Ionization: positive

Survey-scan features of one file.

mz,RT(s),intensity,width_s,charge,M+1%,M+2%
115.971,4,7.1e0,3,-,-,-
155.009,5,9.1e0,5,-,-,-
195.914,5,7.1e0,4,-,-,-
102.096,5,7.1e0,4,-,-,-
182.973,6,1.2e1,2,-,-,-
102.017,7,6.5e0,10,-,-,-
201.009,7,3.6e0,4,-,-,-
408.796,10,3.0e0,5,-,-,-
251.923,11,2.0e0,4,-,-,-
145.935,11,1.9e1,4,-,-,-
142.962,12,2.2e1,6,-,-,-
135.948,13,1.2e1,3,-,-,-
143.960,13,2.3e1,10,-,-,-
140.966,14,5.2e0,5,-,-,-
130.008,14,5.1e0,7,-,-,-
110.978,14,2.0e0,5,-,-,-
100.508,14,3.0e0,4,-,-,-
158.006,15,8.1e0,4,-,-,-
128.955,17,3.3e1,5,-,-,-
142.967,17,1.1e1,5,-,-,-
107.954,17,9.1e0,3,-,-,-
117.937,18,1.1e1,5,-,-,-
118.947,19,6.1e0,4,-,-,-
101.970,19,4.1e0,4,-,-,-
139.964,20,1.0e1,4,-,-,-
102.086,20,6.1e0,6,-,-,-
143.962,20,2.1e1,7,-,-,-
187.963,21,2.0e0,3,-,-,-
145.936,22,2.4e1,9,-,-,-
131.965,22,3.0e0,3,-,-,-
135.946,23,9.1e0,6,-,-,-
436.349,23,2.0e0,3,-,-,-
275.900,24,4.1e0,5,-,-,-
142.963,25,1.6e1,6,-,-,-
115.965,25,3.8e0,6,-,-,-
186.958,26,2.6e1,9,1,15,-
159.963,26,8.1e0,8,-,-,-
154.994,27,7.9e0,4,-,-,-
158.011,27,8.1e0,6,-,-,-
107.952,28,8.4e0,11,-,-,-
100.510,28,4.1e0,6,-,-,-
221.046,28,3.0e0,5,-,-,-
272.875,28,2.0e0,4,-,-,-
139.958,29,8.7e0,5,-,-,-
262.857,29,5.1e0,4,-,-,-
142.965,29,1.4e1,6,-,-,-
186.961,30,2.9e1,10,-,-,-
135.946,30,9.1e0,4,-,-,-
130.971,31,3.3e1,4,-,-,-
281.046,32,5.1e0,2,-,-,-
117.938,32,2.3e1,13,-,-,-
130.968,34,3.5e1,9,-,-,-
128.954,34,3.4e1,5,-,-,-
118.941,34,9.1e0,2,-,-,-
159.954,34,6.1e0,5,-,-,-
258.892,36,7.1e0,3,-,-,-
201.021,36,4.9e0,3,-,-,-
130.008,36,4.4e0,8,-,-,-
118.948,38,4.1e0,5,-,-,-
111.972,39,6.6e0,3,-,-,-
128.956,39,2.7e1,5,-,-,-
145.935,39,2.0e1,3,-,-,-
114.967,39,1.1e1,3,-,-,-
111.027,40,9.1e0,3,-,-,-
146.167,41,3.0e1,4,-,-,-
113.015,42,1.3e1,3,-,-,-
330.856,42,2.7e1,3,-,-,-
241.996,42,2.5e1,3,-,-,-
496.912,42,2.3e1,3,-,-,-
101.038,42,9.1e0,3,-,-,-
327.902,43,3.2e1,3,-,-,-
702.790,43,3.1e1,2,-,-,-
117.948,43,2.6e1,4,-,-,-
442.881,43,2.5e1,4,-,-,-
367.875,43,1.7e1,3,-,-,-
110.311,43,1.3e1,3,-,-,-
123.045,43,3.5e1,5,-,-,-
133.001,43,2.4e1,4,-,-,-
298.944,43,2.0e1,3,-,-,-
472.829,43,1.7e1,2,-,-,-
582.903,43,1.7e1,3,-,-,-
134.004,43,5.1e0,4,-,-,-
232.929,44,1.9e1,4,-,-,-
1368.383,47,3.6e1,2,-,-,-
1159.479,47,3.4e1,2,-,-,-
949.590,48,3.3e1,4,-,-,-
118.088,52,2.9e1,2,-,-,-
115.041,56,3.3e1,4,-,-,-
441.108,57,3.6e1,4,-,-,-
713.212,57,3.4e1,5,-,-,-
112.050,57,2.7e1,3,-,-,-
867.773,57,3.7e1,4,-,-,-
360.151,57,3.7e1,5,-,-,-
136.064,57,3.3e1,3,-,-,-
441.099,57,3.0e1,4,-,-,-
133.064,57,2.0e1,5,-,-,-
713.703,57,1.2e1,5,-,-,-
1081.282,58,2.9e1,3,-,-,-
152.057,58,2.9e1,3,-,-,-
697.237,58,2.6e1,4,-,-,-
106.054,58,1.9e1,7,-,-,-
525.662,58,2.8e1,4,-,-,-
775.141,59,3.5e1,3,-,-,-
475.179,59,1.2e1,4,-,-,-
517.003,60,3.3e1,7,-,-,-
797.154,60,3.1e1,4,-,-,-
805.171,60,2.8e1,3,-,-,-
499.116,60,2.8e1,4,-,-,-
306.004,60,2.4e1,6,-,-,-
779.107,60,1.5e1,2,-,-,-
486.042,60,2.0e1,3,-,-,-
105.113,61,7.5e0,4,-,-,-
322.981,61,2.0e1,4,-,-,-
265.014,61,1.9e1,4,-,-,-
271.069,61,4.1e0,3,-,-,-
776.127,62,3.0e1,2,-,-,-
433.025,62,2.1e1,4,-,-,-
123.049,62,4.1e0,3,-,-,-
113.961,63,1.4e1,5,-,-,-
203.056,63,1.0e1,4,-,-,-
185.012,64,3.1e1,6,-,-,-
489.185,64,1.3e1,3,-,-,-
797.102,64,4.1e0,4,-,-,-
205.957,65,2.1e1,6,-,-,-
177.957,65,6.1e0,3,-,-,-
104.069,65,4.1e0,7,-,-,-
291.020,65,1.3e1,6,-,-,-
440.036,65,6.1e0,4,-,-,-
496.032,65,5.1e0,4,-,-,-
332.968,66,8.2e0,5,-,-,-
157.014,66,3.3e1,7,-,-,-
145.052,66,1.2e1,5,-,-,-
389.001,66,5.1e0,3,-,-,-
397.053,67,1.7e1,4,-,-,-
396.044,67,2.8e1,3,-,-,-
205.953,67,2.7e1,4,-,-,-
229.980,67,1.2e1,8,-,-,-
384.079,67,1.0e1,3,-,-,-
116.077,67,7.1e0,4,-,-,-
229.973,68,1.9e1,4,-,-,-
441.033,68,6.3e0,4,-,-,-
102.054,69,1.3e1,4,-,-,-
129.019,69,7.1e0,3,-,-,-
215.963,69,3.3e0,3,-,-,-
433.031,70,1.2e1,7,-,-,-
138.052,70,8.1e0,7,-,-,-
123.053,70,7.1e0,3,-,-,-
143.967,70,6.1e0,3,-,-,-
382.089,71,3.6e1,8,-,-,-
396.036,71,3.3e1,5,-,-,-
233.993,72,7.8e0,3,-,-,-
159.955,72,6.1e0,5,-,-,-
130.966,72,1.6e1,3,-,-,-
115.039,72,1.1e1,7,-,-,-
348.061,72,9.1e0,4,-,-,-
145.963,72,8.1e0,6,-,-,-
145.047,73,7.6e0,5,-,-,-
117.935,73,6.1e0,5,-,-,-
118.951,73,4.1e0,3,-,-,-
247.043,74,3.4e1,4,-,-,-
397.042,74,1.5e1,4,-,-,-
393.025,75,3.0e0,3,-,-,-
113.967,75,2.3e1,15,-,-,-
462.186,76,4.1e0,5,-,-,-
128.956,77,2.7e1,7,-,-,-
101.027,78,1.0e1,6,-,-,-
333.984,78,7.1e0,4,-,-,-
261.064,78,3.2e1,5,-,-,-
147.082,79,1.3e1,7,-,-,-
185.958,79,6.2e0,3,-,-,-
487.027,79,5.1e0,4,-,-,-
130.053,80,1.7e1,2,-,-,-
129.020,81,1.0e1,9,-,-,-
102.089,81,5.1e0,4,-,-,-
396.045,81,2.2e1,5,-,-,-
229.965,83,5.1e0,5,-,-,-
113.964,83,1.7e1,6,-,-,-
231.019,84,1.2e1,3,-,-,-
464.983,84,6.1e0,4,-,-,-
135.944,84,4.1e0,4,-,-,-
407.994,84,7.6e0,6,-,-,-
401.960,85,1.4e1,3,-,-,-
158.964,85,2.6e1,6,-,-,-
104.054,85,2.2e1,3,-,-,-
123.057,85,1.2e1,2,-,-,-
644.160,85,4.1e0,3,-,-,-
277.033,86,2.3e1,4,-,-,-
259.966,86,1.1e1,6,-,-,-
118.085,86,7.6e0,5,-,-,-
243.993,88,1.1e1,5,-,-,-
123.010,89,2.3e1,2,-,-,-
187.025,89,1.6e1,4,-,-,-
329.932,89,1.2e1,4,-,-,-
451.988,89,2.0e1,4,-,-,-
148.060,89,1.8e1,9,-,-,-
643.180,89,1.5e1,4,-,-,-
407.005,89,9.2e0,6,-,-,-
116.070,89,5.1e0,3,-,-,-
287.982,90,1.9e1,5,-,-,-
138.058,90,3.0e0,7,-,-,-
